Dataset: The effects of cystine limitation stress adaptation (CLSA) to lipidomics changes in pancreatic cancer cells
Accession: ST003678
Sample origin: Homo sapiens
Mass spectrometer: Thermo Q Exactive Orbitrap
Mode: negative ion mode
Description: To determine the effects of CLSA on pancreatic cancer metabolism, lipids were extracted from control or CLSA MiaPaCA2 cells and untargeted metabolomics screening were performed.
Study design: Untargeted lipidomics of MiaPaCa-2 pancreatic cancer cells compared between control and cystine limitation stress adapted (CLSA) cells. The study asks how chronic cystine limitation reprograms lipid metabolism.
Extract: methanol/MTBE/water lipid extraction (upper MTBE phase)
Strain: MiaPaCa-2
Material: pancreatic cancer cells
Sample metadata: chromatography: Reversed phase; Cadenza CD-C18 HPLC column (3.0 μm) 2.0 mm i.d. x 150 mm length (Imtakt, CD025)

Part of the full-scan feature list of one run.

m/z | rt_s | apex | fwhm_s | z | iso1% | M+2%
207.932 | 1487 | 6.9e4 | 38 | - | - | -
503.175 | 1487 | 5.6e4 | 19 | - | - | -
415.198 | 1487 | 5.5e4 | 28 | - | - | -
491.251 | 1487 | 5.0e4 | 22 | - | - | -
786.607 | 1490 | 3.8e5 | 13 | 1 | 46 | -
884.645 | 1490 | 2.3e5 | 10 | - | - | -
305.023 | 1490 | 1.3e5 | 88 | - | - | -
263.077 | 1490 | 6.4e4 | 39 | - | - | -
274.996 | 1490 | 6.1e4 | 38 | - | - | -
445.172 | 1490 | 5.7e4 | 57 | - | - | -
545.223 | 1490 | 5.5e4 | 20 | - | - | -
327.145 | 1490 | 4.9e4 | 20 | - | - | -
913.669 | 1494 | 4.3e5 | 17 | - | - | -
473.283 | 1494 | 1.1e5 | 28 | - | - | -
535.546 | 1494 | 9.8e4 | 55 | - | - | -
549.255 | 1494 | 9.7e4 | 91 | - | - | -
219.088 | 1494 | 9.6e4 | 34 | - | - | -
734.634 | 1497 | 2.9e5 | 10 | - | - | -
806.693 | 1497 | 2.9e5 | 14 | - | - | -
239.093 | 1497 | 2.2e5 | 119 | - | - | -
830.678 | 1497 | 2.0e5 | 9 | - | - | -
145.088 | 1497 | 1.5e5 | 113 | - | - | -
888.637 | 1497 | 9.9e4 | 17 | 1 | 86 | -
319.104 | 1497 | 7.5e4 | 92 | - | - | -
806.602 | 1500 | 3.0e5 | 14 | 1 | 26 | -
261.098 | 1500 | 2.0e5 | 214 | - | - | -
691.622 | 1500 | 1.1e5 | 10 | - | - | -
165.020 | 1500 | 7.2e4 | 105 | - | - | -
385.031 | 1500 | 5.7e4 | 30 | - | - | -
387.153 | 1500 | 4.9e4 | 37 | - | - | -
828.600 | 1503 | 2.4e5 | 10 | - | - | -
792.618 | 1503 | 2.2e5 | 14 | - | - | -
243.160 | 1503 | 1.6e5 | 24 | - | - | -
956.664 | 1503 | 1.6e5 | 14 | - | - | -
722.634 | 1503 | 1.4e5 | 14 | - | - | -
389.006 | 1503 | 6.3e4 | 34 | - | - | -
405.214 | 1503 | 6.2e4 | 88 | - | - | -
654.607 | 1504 | 4.9e5 | 14 | 1 | 42 | -
902.670 | 1504 | 4.3e5 | 10 | 1 | 58 | -
331.140 | 1504 | 2.4e5 | 170 | - | - | -
826.599 | 1504 | 2.1e5 | 14 | - | - | -
203.093 | 1504 | 1.6e5 | 85 | - | - | -
219.103 | 1504 | 8.5e4 | 84 | - | - | -
233.931 | 1504 | 5.8e4 | 31 | - | - | -
730.579 | 1507 | 5.5e5 | 11 | 1 | 36 | -
1112.751 | 1507 | 5.5e5 | 10 | - | - | -
735.630 | 1507 | 3.7e5 | 14 | - | - | -
476.877 | 1507 | 2.1e5 | 56 | - | - | -
297.244 | 1507 | 1.8e5 | 87 | - | - | -
253.145 | 1507 | 1.0e5 | 82 | - | - | -
331.177 | 1507 | 9.3e4 | 39 | - | - | -
307.140 | 1507 | 9.2e4 | 59 | - | - | -
291.109 | 1507 | 7.0e4 | 42 | - | - | -
225.114 | 1507 | 6.0e4 | 30 | - | - | -
698.635 | 1511 | 3.1e5 | 13 | - | - | -
858.630 | 1511 | 2.6e5 | 15 | - | - | -
757.629 | 1511 | 2.3e5 | 11 | - | - | -
373.187 | 1511 | 1.5e5 | 39 | - | - | -
321.120 | 1511 | 1.2e5 | 20 | - | - | -
271.228 | 1511 | 1.2e5 | 34 | - | - | -
421.172 | 1511 | 1.1e5 | 21 | - | - | -
285.098 | 1511 | 9.2e4 | 124 | - | - | -
345.120 | 1511 | 8.6e4 | 30 | - | - | -
419.156 | 1511 | 8.1e4 | 35 | - | - | -
533.260 | 1511 | 8.0e4 | 39 | - | - | -
377.182 | 1511 | 7.4e4 | 31 | - | - | -
260.122 | 1511 | 7.2e4 | 30 | - | - | -
565.050 | 1511 | 6.2e4 | 20 | - | - | -
289.166 | 1511 | 6.0e4 | 15 | - | - | -
319.003 | 1511 | 5.8e4 | 30 | - | - | -
503.250 | 1511 | 5.8e4 | 39 | - | - | -
429.214 | 1511 | 5.4e4 | 27 | - | - | -
860.678 | 1514 | 2.2e5 | 20 | - | - | -
315.145 | 1514 | 2.0e5 | 133 | - | - | -
241.072 | 1514 | 1.4e5 | 13 | - | - | -
421.209 | 1514 | 1.3e5 | 63 | - | - | -
473.283 | 1514 | 1.3e5 | 35 | - | - | -
152.036 | 1514 | 1.3e5 | 23 | - | - | -
232.932 | 1514 | 1.1e5 | 59 | - | - | -
291.145 | 1514 | 9.9e4 | 100 | - | - | -
553.250 | 1514 | 9.8e4 | 31 | - | - | -
505.266 | 1514 | 9.0e4 | 87 | - | - | -
190.929 | 1514 | 9.0e4 | 75 | - | - | -
451.039 | 1514 | 8.3e4 | 35 | - | - | -
285.207 | 1514 | 8.1e4 | 51 | - | - | -
459.224 | 1514 | 8.0e4 | 39 | - | - | -
501.036 | 1514 | 7.7e4 | 30 | - | - | -
371.172 | 1514 | 6.4e4 | 30 | - | - | -
371.015 | 1514 | 6.1e4 | 25 | - | - | -
249.978 | 1517 | 5.9e5 | 56 | - | - | -
273.134 | 1517 | 3.7e5 | 247 | - | - | -
1165.770 | 1517 | 1.5e5 | 20 | - | - | -
160.977 | 1517 | 5.1e4 | 35 | - | - | -
766.662 | 1521 | 6.0e5 | 13 | 1 | 43 | -
656.578 | 1521 | 6.0e5 | 13 | 1 | 57 | 44
620.598 | 1521 | 5.5e5 | 13 | - | - | -
953.702 | 1521 | 5.0e5 | 13 | - | - | -
257.103 | 1521 | 3.3e5 | 211 | - | - | -
732.594 | 1521 | 3.0e5 | 23 | 1 | 43 | -
794.656 | 1521 | 2.6e5 | 13 | - | - | -
241.011 | 1521 | 2.5e5 | 202 | - | - | -
708.617 | 1521 | 2.2e5 | 20 | - | - | -
780.678 | 1521 | 2.1e5 | 13 | - | - | -
323.014 | 1521 | 2.0e5 | 34 | - | - | -
229.109 | 1521 | 1.9e5 | 105 | - | - | -
402.007 | 1521 | 1.7e5 | 48 | - | - | -
343.140 | 1521 | 1.6e5 | 48 | - | - | -
299.150 | 1521 | 1.6e5 | 25 | - | - | -
329.161 | 1521 | 1.5e5 | 40 | - | - | -
401.006 | 1521 | 6.9e4 | 69 | - | - | -
301.012 | 1521 | 5.9e4 | 27 | - | - | -
1140.759 | 1524 | 2.2e5 | 22 | - | - | -
862.660 | 1524 | 1.7e5 | 17 | - | - | -
389.146 | 1524 | 1.2e5 | 32 | - | - | -
437.204 | 1524 | 1.1e5 | 30 | - | - | -
472.883 | 1524 | 1.0e5 | 40 | - | - | -
383.015 | 1524 | 9.4e4 | 63 | - | - | -
274.996 | 1524 | 5.4e4 | 20 | - | - | -
467.034 | 1524 | 4.9e4 | 32 | - | - | -
201.078 | 1527 | 4.6e5 | 359 | - | - | -
447.188 | 1527 | 1.9e5 | 32 | - | - | -
335.135 | 1527 | 1.4e5 | 20 | - | - | -
509.224 | 1527 | 1.4e5 | 42 | - | - | -
810.642 | 1527 | 1.1e5 | 44 | - | - | -
481.230 | 1527 | 9.8e4 | 54 | - | - | -
431.229 | 1527 | 9.4e4 | 35 | - | - | -
287.150 | 1527 | 8.9e4 | 44 | - | - | -
335.014 | 1527 | 8.6e4 | 30 | - | - | -
415.198 | 1527 | 8.5e4 | 39 | - | - | -
391.002 | 1527 | 8.4e4 | 40 | - | - | -
696.618 | 1531 | 3.3e5 | 13 | - | - | -
391.162 | 1531 | 3.1e5 | 133 | - | - | -
303.109 | 1531 | 2.9e5 | 126 | - | - | -
206.973 | 1531 | 2.6e5 | 84 | - | - | -
301.130 | 1531 | 2.1e5 | 45 | - | - | -
474.880 | 1531 | 2.1e5 | 88 | - | - | -
363.167 | 1531 | 2.0e5 | 42 | - | - | -
872.682 | 1531 | 1.9e5 | 31 | - | - | -
349.151 | 1531 | 1.8e5 | 38 | - | - | -
317.161 | 1531 | 1.8e5 | 192 | - | - | -
379.162 | 1531 | 1.6e5 | 123 | - | - | -
303.145 | 1531 | 1.6e5 | 227 | - | - | -
461.203 | 1531 | 1.4e5 | 74 | - | - | -
293.176 | 1531 | 1.4e5 | 25 | - | - | -
329.125 | 1531 | 1.1e5 | 35 | - | - | -
535.239 | 1531 | 1.1e5 | 31 | - | - | -
519.245 | 1531 | 1.1e5 | 29 | - | - | -
924.714 | 1531 | 1.1e5 | 23 | - | - | -
385.151 | 1531 | 1.1e5 | 23 | - | - | -
283.192 | 1531 | 1.0e5 | 41 | - | - | -
271.191 | 1531 | 1.0e5 | 26 | - | - | -
463.183 | 1531 | 4.9e4 | 35 | - | - | -
868.612 | 1534 | 3.8e5 | 16 | 1 | 56 | -
305.125 | 1534 | 3.2e5 | 171 | - | - | -
373.011 | 1534 | 1.8e5 | 84 | - | - | -
391.198 | 1534 | 1.7e5 | 42 | - | - | -
341.005 | 1534 | 1.6e5 | 157 | - | - | -
359.135 | 1534 | 1.4e5 | 22 | - | - | -
245.067 | 1534 | 1.3e5 | 19 | - | - | -
358.995 | 1534 | 1.3e5 | 53 | - | - | -
369.036 | 1534 | 1.3e5 | 29 | - | - | -
423.188 | 1534 | 6.5e4 | 41 | - | - | -
247.119 | 1534 | 5.7e4 | 22 | - | - | -
211.135 | 1534 | 5.0e4 | 44 | - | - | -
876.688 | 1537 | 3.3e5 | 12 | - | - | -
1139.757 | 1537 | 2.6e5 | 9 | - | - | -
405.018 | 1537 | 1.7e5 | 22 | - | - | -
187.135 | 1537 | 7.9e4 | 113 | - | - | -
995.673 | 1539 | 3.4e5 | 12 | - | - | -
863.663 | 1539 | 2.7e5 | 12 | - | - | -
849.669 | 1539 | 2.0e5 | 16 | - | - | -
217.072 | 1539 | 1.3e5 | 45 | - | - | -
301.093 | 1539 | 7.9e4 | 51 | - | - | -
478.874 | 1539 | 7.1e4 | 48 | - | - | -
241.181 | 1539 | 6.8e4 | 51 | - | - | -
902.689 | 1543 | 2.6e5 | 9 | - | - | -
365.025 | 1543 | 5.3e4 | 76 | - | - | -
161.046 | 1546 | 1.4e5 | 29 | - | - | -
469.030 | 1546 | 1.2e5 | 47 | - | - | -
172.099 | 1546 | 1.1e5 | 49 | - | - | -
898.700 | 1546 | 8.7e4 | 16 | - | - | -
515.052 | 1546 | 7.0e4 | 44 | - | - | -
846.666 | 1549 | 5.7e5 | 9 | 1 | 58 | 50
1032.762 | 1549 | 3.3e5 | 12 | - | - | -
291.008 | 1549 | 2.2e5 | 135 | - | - | -
173.119 | 1549 | 1.6e5 | 12 | - | - | -
421.173 | 1549 | 7.8e4 | 16 | - | - | -
415.022 | 1549 | 7.7e4 | 46 | - | - | -
153.057 | 1549 | 5.1e4 | 32 | - | - | -
704.660 | 1553 | 2.3e5 | 16 | - | - | -
155.072 | 1553 | 2.0e5 | 12 | - | - | -
926.727 | 1553 | 1.3e5 | 16 | - | - | -
151.041 | 1553 | 1.0e5 | 72 | - | - | -
275.150 | 1553 | 4.9e4 | 44 | - | - | -
1020.763 | 1555 | 5.1e5 | 12 | - | - | -
686.562 | 1555 | 4.8e5 | 9 | 1 | 51 | -
846.629 | 1555 | 3.4e5 | 12 | - | - | -
942.683 | 1555 | 1.4e5 | 19 | - | - | -
255.026 | 1555 | 1.1e5 | 70 | - | - | -
465.235 | 1555 | 8.7e4 | 31 | - | - | -
455.014 | 1555 | 8.1e4 | 79 | - | - | -
595.299 | 1555 | 6.8e4 | 29 | - | - | -
852.656 | 1558 | 2.7e5 | 12 | - | - | -
229.072 | 1558 | 1.3e5 | 44 | - | - | -
213.039 | 1558 | 1.3e5 | 40 | - | - | -
986.764 | 1558 | 1.2e5 | 19 | - | - | -
226.967 | 1558 | 1.2e5 | 25 | - | - | -
165.020 | 1558 | 9.4e4 | 37 | - | - | -
242.944 | 1558 | 8.6e4 | 16 | - | - | -
553.250 | 1558 | 6.1e4 | 31 | - | - | -
141.057 | 1558 | 6.0e4 | 37 | - | - | -
189.041 | 1558 | 5.6e4 | 16 | - | - | -
316.948 | 1562 | 4.5e5 | 27 | - | - | -
384.936 | 1562 | 2.0e5 | 17 | - | - | -
952.745 | 1562 | 1.1e5 | 17 | - | - | -
452.923 | 1562 | 9.5e4 | 31 | - | - | -
257.006 | 1562 | 6.8e4 | 27 | - | - | -
319.003 | 1562 | 6.5e4 | 40 | - | - | -
239.015 | 1562 | 6.3e4 | 34 | - | - | -
225.114 | 1562 | 6.3e4 | 28 | - | - | -
317.023 | 1562 | 6.1e4 | 31 | - | - | -
535.240 | 1562 | 6.1e4 | 31 | - | - | -
297.959 | 1562 | 5.4e4 | 44 | - | - | -
327.145 | 1562 | 5.4e4 | 32 | - | - | -
361.187 | 1562 | 5.0e4 | 25 | - | - | -
812.659 | 1565 | 4.6e5 | 13 | - | - | -
308.998 | 1565 | 2.0e5 | 249 | - | - | -
230.987 | 1565 | 1.2e5 | 49 | - | - | -
993.742 | 1565 | 1.0e5 | 13 | - | - | -
894.950 | 1565 | 1.0e5 | 79 | - | - | -
423.008 | 1565 | 8.4e4 | 40 | - | - | -
389.146 | 1565 | 8.2e4 | 25 | - | - | -
319.039 | 1565 | 8.1e4 | 73 | - | - | -
393.177 | 1565 | 6.2e4 | 44 | - | - | -
333.018 | 1565 | 6.2e4 | 82 | - | - | -
335.014 | 1565 | 6.2e4 | 37 | - | - | -
253.109 | 1565 | 6.1e4 | 28 | - | - | -
192.990 | 1565 | 6.0e4 | 37 | - | - | -
477.198 | 1565 | 5.9e4 | 49 | - | - | -
503.175 | 1565 | 5.6e4 | 28 | - | - | -
186.086 | 1565 | 5.3e4 | 37 | - | - | -
445.172 | 1565 | 5.1e4 | 16 | - | - | -
253.011 | 1565 | 5.0e4 | 22 | - | - | -
784.628 | 1568 | 2.1e5 | 13 | - | - | -
988.780 | 1568 | 1.1e5 | 13 | - | - | -
351.009 | 1568 | 9.7e4 | 41 | - | - | -
377.182 | 1568 | 8.0e4 | 37 | - | - | -
299.150 | 1568 | 7.2e4 | 22 | - | - | -
155.036 | 1568 | 6.1e4 | 40 | - | - | -
153.104 | 1568 | 6.0e4 | 25 | - | - | -
271.192 | 1568 | 5.9e4 | 22 | - | - | -
247.001 | 1568 | 5.8e4 | 49 | - | - | -
353.025 | 1568 | 5.8e4 | 25 | - | - | -
331.177 | 1568 | 5.7e4 | 28 | - | - | -
255.161 | 1568 | 5.5e4 | 49 | - | - | -
547.240 | 1568 | 5.3e4 | 18 | - | - | -
501.036 | 1568 | 5.2e4 | 25 | - | - | -
311.223 | 1568 | 5.1e4 | 19 | - | - | -
160.977 | 1568 | 5.1e4 | 28 | - | - | -
362.154 | 1568 | 5.0e4 | 23 | - | - | -
197.964 | 1568 | 4.9e4 | 17 | - | - | -
257.176 | 1568 | 4.9e4 | 28 | - | - | -
1010.711 | 1572 | 2.4e5 | 13 | - | - | -
941.703 | 1572 | 1.7e5 | 22 | - | - | -
241.072 | 1572 | 7.5e4 | 18 | - | - | -
290.133 | 1572 | 6.6e4 | 40 | - | - | -
191.015 | 1572 | 6.4e4 | 28 | - | - | -
962.769 | 1572 | 6.4e4 | 22 | - | - | -
517.229 | 1572 | 6.3e4 | 35 | - | - | -
433.012 | 1572 | 6.3e4 | 31 | - | - | -
263.077 | 1572 | 6.1e4 | 22 | - | - | -
519.027 | 1572 | 5.3e4 | 28 | - | - | -
367.021 | 1572 | 5.2e4 | 25 | - | - | -
489.235 | 1572 | 5.2e4 | 31 | - | - | -
212.980 | 1572 | 4.9e4 | 47 | - | - | -
216.096 | 1572 | 4.8e4 | 25 | - | - | -
174.086 | 1572 | 4.7e4 | 28 | - | - | -
984.696 | 1575 | 2.6e5 | 15 | 1 | 57 | -
968.738 | 1575 | 2.4e5 | 15 | 1 | 70 | -
273.017 | 1575 | 2.3e5 | 137 | - | - | -
178.979 | 1575 | 1.2e5 | 59 | - | - | -
243.197 | 1575 | 1.1e5 | 56 | - | - | -
313.130 | 1575 | 9.5e4 | 62 | - | - | -
485.003 | 1575 | 9.2e4 | 22 | - | - | -
307.003 | 1575 | 8.8e4 | 31 | - | - | -
503.213 | 1575 | 8.5e4 | 25 | - | - | -
544.966 | 1575 | 8.0e4 | 31 | - | - | -
505.011 | 1575 | 7.8e4 | 44 | - | - | -
577.595 | 1578 | 2.1e5 | 29 | - | - | -
323.014 | 1578 | 2.0e5 | 127 | - | - | -
337.030 | 1578 | 1.6e5 | 54 | - | - | -
305.023 | 1578 | 1.3e5 | 52 | - | - | -
387.027 | 1578 | 1.3e5 | 31 | - | - | -
944.949 | 1578 | 1.1e5 | 37 | - | - | -
151.089 | 1578 | 9.7e4 | 28 | - | - | -
449.203 | 1578 | 8.8e4 | 61 | - | - | -
287.033 | 1578 | 8.1e4 | 52 | - | - | -
941.749 | 1580 | 3.4e5 | 11 | - | - | -
373.187 | 1580 | 1.0e5 | 28 | - | - | -
961.778 | 1580 | 9.4e4 | 11 | - | - | -
387.203 | 1580 | 8.3e4 | 12 | - | - | -
794.955 | 1580 | 7.4e4 | 28 | - | - | -
549.255 | 1580 | 6.8e4 | 22 | - | - | -
463.183 | 1580 | 6.3e4 | 31 | - | - | -
163.041 | 1580 | 6.2e4 | 49 | - | - | -
431.033 | 1580 | 6.1e4 | 18 | - | - | -
513.037 | 1580 | 5.7e4 | 28 | - | - | -
391.002 | 1583 | 1.0e5 | 31 | - | - | -
319.104 | 1583 | 7.1e4 | 18 | - | - | -
365.183 | 1583 | 6.8e4 | 15 | - | - | -
261.134 | 1583 | 6.6e4 | 31 | - | - | -
351.046 | 1583 | 5.4e4 | 21 | - | - | -
888.712 | 1586 | 2.7e5 | 14 | - | - | -
199.062 | 1586 | 1.3e5 | 41 | - | - | -
760.629 | 1586 | 1.1e5 | 16 | - | - | -
692.661 | 1586 | 9.2e4 | 17 | - | - | -
794.693 | 1589 | 4.2e5 | 10 | 1 | 45 | -
205.072 | 1589 | 8.5e4 | 66 | - | - | -
533.042 | 1589 | 6.9e4 | 59 | - | - | -
954.761 | 1592 | 3.6e5 | 11 | 1 | 42 | -
229.145 | 1592 | 1.4e5 | 44 | - | - | -
264.992 | 1592 | 1.0e5 | 48 | - | - | -
186.114 | 1592 | 1.0e5 | 55 | - | - | -
185.119 | 1592 | 9.9e4 | 149 | - | - | -
497.024 | 1592 | 8.2e4 | 31 | - | - | -
249.099 | 1592 | 7.8e4 | 22 | - | - | -
207.140 | 1594 | 2.4e5 | 55 | - | - | -
239.129 | 1594 | 1.7e5 | 124 | - | - | -
241.181 | 1594 | 6.2e4 | 13 | - | - | -
211.098 | 1597 | 8.3e4 | 44 | - | - | -
379.162 | 1597 | 7.3e4 | 45 | - | - | -
353.025 | 1597 | 5.6e4 | 42 | - | - | -
894.950 | 1599 | 1.2e5 | 86 | - | - | -
493.230 | 1599 | 1.1e5 | 35 | - | - | -
373.151 | 1599 | 9.9e4 | 39 | - | - | -
403.162 | 1599 | 8.1e4 | 47 | - | - | -
245.067 | 1599 | 6.4e4 | 45 | - | - | -
609.561 | 1599 | 6.2e4 | 55 | - | - | -
271.192 | 1599 | 5.8e4 | 42 | - | - | -
805.584 | 1599 | 5.6e4 | 30 | - | - | -
481.031 | 1599 | 4.7e4 | 64 | - | - | -
900.676 | 1603 | 4.0e5 | 16 | 1 | 56 | -
928.743 | 1603 | 3.5e5 | 16 | 1 | 69 | -
930.719 | 1603 | 3.1e5 | 16 | 1 | 54 | 18
1011.769 | 1603 | 2.1e5 | 12 | - | - | -
355.020 | 1603 | 1.9e5 | 417 | - | - | -
305.023 | 1603 | 1.3e5 | 64 | - | - | -
537.256 | 1603 | 1.1e5 | 39 | - | - | -
437.024 | 1603 | 9.7e4 | 311 | - | - | -
217.072 | 1603 | 9.2e4 | 60 | - | - | -
417.177 | 1603 | 8.9e4 | 35 | - | - | -
419.033 | 1603 | 8.4e4 | 71 | - | - | -
433.172 | 1603 | 7.7e4 | 33 | - | - | -
264.935 | 1603 | 7.3e4 | 33 | - | - | -
521.261 | 1603 | 6.6e4 | 33 | - | - | -
269.103 | 1603 | 6.3e4 | 19 | - | - | -
551.033 | 1603 | 6.3e4 | 47 | - | - | -
168.990 | 1603 | 6.2e4 | 105 | - | - | -
280.983 | 1603 | 6.1e4 | 55 | - | - | -
307.140 | 1603 | 6.0e4 | 39 | - | - | -
421.209 | 1603 | 5.9e4 | 35 | - | - | -
401.006 | 1603 | 5.7e4 | 19 | - | - | -
505.229 | 1603 | 5.2e4 | 25 | - | - | -
387.203 | 1603 | 4.7e4 | 19 | - | - | -
316.948 | 1606 | 3.2e5 | 19 | - | - | -
384.936 | 1606 | 1.6e5 | 19 | - | - | -
230.986 | 1606 | 1.4e5 | 97 | - | - | -
981.780 | 1606 | 1.3e5 | 26 | - | - | -
329.161 | 1606 | 8.1e4 | 47 | - | - | -
349.151 | 1606 | 8.0e4 | 33 | - | - | -
189.078 | 1606 | 7.9e4 | 35 | - | - | -
197.964 | 1606 | 7.6e4 | 16 | - | - | -
287.033 | 1606 | 7.0e4 | 57 | - | - | -
215.166 | 1606 | 6.8e4 | 63 | - | - | -
192.990 | 1606 | 6.4e4 | 37 | - | - | -
321.156 | 1606 | 6.1e4 | 30 | - | - | -
191.015 | 1606 | 5.8e4 | 42 | - | - | -
553.250 | 1606 | 5.6e4 | 12 | - | - | -
290.133 | 1606 | 5.0e4 | 39 | - | - | -
481.230 | 1606 | 4.7e4 | 19 | - | - | -
158.976 | 1609 | 2.8e5 | 64 | - | - | -
988.782 | 1609 | 2.5e5 | 13 | - | - | -
275.114 | 1609 | 1.1e5 | 44 | - | - | -
452.924 | 1609 | 9.2e4 | 16 | - | - | -
315.109 | 1609 | 8.1e4 | 76 | - | - | -
204.974 | 1609 | 7.3e4 | 17 | - | - | -
174.086 | 1609 | 5.8e4 | 323 | - | - | -
377.182 | 1609 | 5.4e4 | 30 | - | - | -
698.627 | 1613 | 2.9e5 | 17 | - | - | -
776.646 | 1613 | 2.6e5 | 10 | 1 | 52 | -
259.936 | 1613 | 2.3e5 | 45 | - | - | -
289.093 | 1613 | 9.6e4 | 42 | - | - | -
250.145 | 1613 | 8.8e4 | 39 | - | - | -
203.035 | 1613 | 7.8e4 | 30 | - | - | -
299.920 | 1613 | 7.5e4 | 21 | - | - | -
250.995 | 1613 | 7.4e4 | 12 | - | - | -
475.219 | 1613 | 7.2e4 | 37 | - | - | -
307.002 | 1613 | 6.8e4 | 25 | - | - | -
483.046 | 1613 | 6.7e4 | 63 | - | - | -
335.014 | 1613 | 6.7e4 | 39 | - | - | -
